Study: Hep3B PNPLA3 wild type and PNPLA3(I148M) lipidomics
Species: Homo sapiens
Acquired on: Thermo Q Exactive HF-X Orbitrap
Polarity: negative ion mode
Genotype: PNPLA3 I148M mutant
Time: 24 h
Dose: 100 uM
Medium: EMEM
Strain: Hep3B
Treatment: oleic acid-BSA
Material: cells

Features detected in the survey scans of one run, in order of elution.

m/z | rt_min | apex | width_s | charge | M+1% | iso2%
297.0590 | 22.32 | 5.2e4 | 28 | - | - | -
214.3963 | 22.34 | 5.0e4 | 10 | - | - | -
572.9243 | 22.37 | 6.9e4 | 24 | - | - | -
510.8812 | 22.38 | 1.1e5 | 17 | - | - | -
453.9259 | 22.38 | 4.0e4 | 21 | - | - | -
538.9595 | 22.40 | 1.3e5 | 25 | - | - | -
606.9474 | 22.40 | 8.9e4 | 19 | - | - | -
537.9012 | 22.40 | 4.2e4 | 12 | - | - | -
578.8687 | 22.41 | 9.8e4 | 19 | - | - | -
296.8927 | 22.41 | 7.0e4 | 15 | - | - | -
556.8809 | 22.41 | 4.5e4 | 17 | - | - | -
605.8879 | 22.41 | 3.7e4 | 23 | - | - | -
672.8594 | 22.43 | 6.8e4 | 16 | - | - | -
690.9083 | 22.43 | 4.0e4 | 6 | - | - | -
248.8848 | 22.44 | 8.5e4 | 13 | - | - | -
248.9406 | 22.44 | 4.4e4 | 20 | - | - | -
300.9196 | 22.44 | 3.6e4 | 11 | - | - | -
674.9344 | 22.46 | 7.3e4 | 60 | - | - | -
542.4864 | 22.47 | 3.9e4 | 35 | - | - | -
762.7787 | 22.50 | 3.6e4 | 45 | - | - | -
473.2824 | 22.52 | 5.6e4 | 52 | - | - | -
696.6582 | 22.53 | 4.0e4 | 17 | - | - | -
206.9420 | 22.58 | 6.7e4 | 64 | - | - | -
1044.8571 | 22.58 | 3.6e4 | 19 | - | - | -
840.6215 | 22.61 | 4.0e4 | 20 | - | - | -
812.5852 | 22.61 | 3.7e4 | 16 | - | - | -
795.6347 | 22.61 | 3.6e4 | 15 | - | - | -
713.5378 | 22.61 | 3.6e4 | 18 | - | - | -
297.1621 | 22.64 | 3.7e4 | 90 | - | - | -
799.6093 | 22.67 | 8.1e4 | 16 | - | - | -
861.5922 | 22.68 | 5.7e4 | 15 | - | - | -
1007.8973 | 22.70 | 5.3e4 | 41 | - | - | -
214.3925 | 22.75 | 6.3e4 | 35 | - | - | -
297.1528 | 22.76 | 7.3e4 | 86 | - | - | -
513.4332 | 22.76 | 5.7e4 | 16 | - | - | -
384.9495 | 22.76 | 3.6e4 | 12 | - | - | -
761.6046 | 22.78 | 6.1e4 | 86 | - | - | -
296.8927 | 22.78 | 5.6e4 | 10 | - | - | -
692.8555 | 22.78 | 3.7e4 | 13 | - | - | -
512.8791 | 22.78 | 3.7e4 | 14 | - | - | -
